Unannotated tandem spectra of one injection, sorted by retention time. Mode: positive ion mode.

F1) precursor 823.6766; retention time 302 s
strong (>30%): 81.0764 109.1084 184.0769 823.6820
medium (5-30%): 79.0607 83.0922 86.1047 87.0505 93.0772 95.0919 96.0937 107.0909 121.1068 123.1215 185.0803 547.4717 548.4893 569.4533

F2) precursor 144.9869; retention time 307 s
strong (>30%): 121.9706
medium (5-30%): 123.9711 131.9686
weak (<5%): 103.9578

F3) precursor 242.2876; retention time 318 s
strong (>30%): 129.0535 242.2876
medium (5-30%): 92.9451 95.0119 113.0239 127.0270 131.0335 133.0299 136.0510 137.0345 145.0487 147.0429 168.1649 169.0712 209.0684 223.1749
weak (<5%): 208.1221

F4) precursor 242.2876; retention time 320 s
strong (>30%): 129.0522 242.2869
medium (5-30%): 90.9490 111.0432 113.0231 115.0181 115.0381 131.0308 131.0897 133.0284 145.0467 147.0407 148.0219 157.0912 161.0884 162.1096 180.0724 199.1003

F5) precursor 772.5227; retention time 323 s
strong (>30%): 120.9716 184.0766
medium (5-30%): 79.0615 81.0766 86.1046 91.0607 93.0759 95.0918 105.0755 107.0927 109.1062 125.0053 164.0134 385.2747 729.4745 731.4977 769.5895 770.6027

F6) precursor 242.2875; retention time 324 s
strong (>30%): 242.2885
medium (5-30%): 77.0166 95.0214 113.0222 129.0519 131.0333 133.0334 145.0445 147.0138 147.0444 179.0410 224.1637 225.1430
weak (<5%): 96.0206 114.0230 146.0426 223.0616 227.8984

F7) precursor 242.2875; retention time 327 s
strong (>30%): 242.2888
medium (5-30%): 85.1058 107.0665 117.0154 119.0330 129.0537 130.0515 133.0313 145.0466 147.0424 182.0473 207.1210 223.1632 225.1385
weak (<5%): 111.0439 113.0229 157.0836

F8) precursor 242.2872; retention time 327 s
strong (>30%): 129.0518 242.2848
medium (5-30%): 77.0116 77.0476 79.0285 83.0917 84.0335 93.0069 113.0237 113.0371 117.0152 127.0381 131.0500 132.0292 145.0451 159.0939 188.1082 239.0928

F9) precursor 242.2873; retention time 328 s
strong (>30%): 129.0529 242.2863
medium (5-30%): 77.0122 82.0570 95.0128 107.0695 111.0432 113.0214 115.9724 120.0352 130.0532 131.0458 145.0458 147.0379 160.1150 197.1045 223.1664 225.1514

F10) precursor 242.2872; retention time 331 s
strong (>30%): 113.0218 129.0509 145.0476 242.2873
medium (5-30%): 85.1094 111.0430 114.0331 131.0325 133.0292 147.0229 147.0489 148.0470 148.1023 149.0224 205.1163 206.0233 223.1576

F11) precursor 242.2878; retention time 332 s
strong (>30%): 113.0204 129.0528 147.0419 242.2855
medium (5-30%): 85.1081 111.0437 112.9985 120.0285 145.0529 165.0951 203.0891 205.1165 223.1599 224.1751 227.1364

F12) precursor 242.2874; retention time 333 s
strong (>30%): 113.0235 129.0535 242.2895
medium (5-30%): 82.0607 85.1095 111.0470 115.0143 129.0090 129.0308 131.0174 131.0311 145.0487 147.0453 148.0318 160.0866 224.1723 225.1448

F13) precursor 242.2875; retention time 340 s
strong (>30%): 129.0543 242.2883
medium (5-30%): 79.0256 97.0728 113.0266 114.0233 130.0540 131.0303 147.0460 175.0999 185.0860 227.1472

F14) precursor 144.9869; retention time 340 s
strong (>30%): 121.9718
medium (5-30%): 123.9708 131.9635
weak (<5%): 133.9645

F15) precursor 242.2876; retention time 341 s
strong (>30%): 113.0221 129.0517 242.2904
medium (5-30%): 77.0087 95.0229 111.0437 127.0395 130.0560 131.0317 132.0283 145.0365 147.0433 160.0882 167.0667 200.1090 201.9815 225.1115 225.1407

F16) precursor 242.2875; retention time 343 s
strong (>30%): 129.0520 242.2869
medium (5-30%): 77.0119 85.1079 86.1005 95.0139 111.0431 113.0236 115.0208 131.0552 145.0462
weak (<5%): 206.1223

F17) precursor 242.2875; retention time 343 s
strong (>30%): 129.0524 242.2901
medium (5-30%): 94.9997 109.0849 111.0283 113.0015 113.0218 114.0207 116.0261 130.0579 131.0329 145.0486 147.0416 157.1045 160.0457 207.1348 224.1466 227.1375

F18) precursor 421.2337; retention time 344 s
strong (>30%): 421.2380
medium (5-30%): 85.1082 121.1033 146.9837 172.0435 191.1826 195.0630 209.1511 218.1291 228.1043 313.1968 320.9912 321.1495 338.1800 360.1732 376.2635 419.3374
weak (<5%): 308.1289

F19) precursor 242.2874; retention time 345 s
strong (>30%): 113.0225 129.0535 242.2864
medium (5-30%): 77.0143 83.9220 95.0079 111.0360 112.9974 115.0541 124.0074 130.0414 133.0243 134.0256 147.0413 197.0919 203.0923 223.1277 223.1635

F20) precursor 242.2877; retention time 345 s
strong (>30%): 129.0525 145.0469 242.2867
medium (5-30%): 76.9814 79.0093 94.0378 113.0227 115.0213 116.0221 118.0355 129.0327 130.0487 131.0316 146.0505 147.0406 148.0473 185.1133 207.1380

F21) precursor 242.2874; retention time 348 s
strong (>30%): 113.0231 129.0531 242.2885
medium (5-30%): 82.0615 85.1093 111.0442 130.0551 145.0467 159.0752 171.0807 200.1301 208.1453 222.9139 223.1656 224.1659

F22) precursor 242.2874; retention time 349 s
strong (>30%): 113.0238 129.0511 242.2884
medium (5-30%): 81.0535 95.0098 110.9678 111.0324 112.1209 112.9261 130.0459 132.0332 142.1645 145.0456 147.0349 149.1472 160.0916 171.1004 227.1396

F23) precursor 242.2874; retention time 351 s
strong (>30%): 242.2874
medium (5-30%): 95.0451 107.0112 112.8723 113.0220 129.0546 130.0500 131.0350 145.0495 147.0210 165.0499
weak (<5%): 79.0280 117.0064 135.0977 147.0415 226.1438

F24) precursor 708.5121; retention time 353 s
strong (>30%): 184.0780 251.0488 327.0814 383.1410 439.2042 495.2666 496.2685 551.3292 607.3950 663.4559
medium (5-30%): 86.1036 185.0812 328.0910 384.1425 440.2047 552.3334 608.3910 664.4550

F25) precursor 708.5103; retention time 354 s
strong (>30%): 184.0779 251.0499 327.0815 383.1428 439.2044 495.2670 496.2718 551.3292 607.3897
medium (5-30%): 86.1031 125.0052 147.1221 384.1438 440.2109 552.3345 608.3949 663.4568 708.5058

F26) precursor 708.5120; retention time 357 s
strong (>30%): 251.0493 327.0800 383.1419 439.2047 495.2665 551.3299 607.3926 663.4581
medium (5-30%): 86.1031 147.1211 184.0776 328.0844 384.1462 440.2088 496.2715 552.3341 608.3948 664.4576

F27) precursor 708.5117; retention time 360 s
strong (>30%): 251.0495 327.0802 383.1421 439.2052 495.2671 551.3309 607.3909 663.4535
medium (5-30%): 147.1222 307.1120 328.0832 384.1472 440.2083 496.2714 552.3323 608.3964 664.4581 708.5114

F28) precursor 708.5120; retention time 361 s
strong (>30%): 251.0488 327.0800 383.1422 439.2046 495.2674 496.2713 551.3303 607.3929 663.4542
medium (5-30%): 147.1219 184.0764 328.0840 384.1457 440.2078 552.3347 608.3934 664.4566 708.5123

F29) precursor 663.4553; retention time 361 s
strong (>30%): 147.1231 251.0483 327.0807 383.1418 439.2012 495.2662 551.3337
medium (5-30%): 91.0602 307.1140 328.0845 384.1411 440.2072 485.2074 496.2708 552.3287 607.3929 608.3981 663.4520

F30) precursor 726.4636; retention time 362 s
strong (>30%): 685.4373 686.4404
medium (5-30%): 184.0790 687.4434

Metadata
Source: Mus musculus
Acquired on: impact
Time: 8 weeks post-infection
Treatment: Leishmania major infection
Extract: aqueous (50% methanol)
Material: ear tissue, lesion site or matched center
Project: Leishmania major ear infection Apr 2017
Tags: cutaneous leishmaniasis, ear
Repository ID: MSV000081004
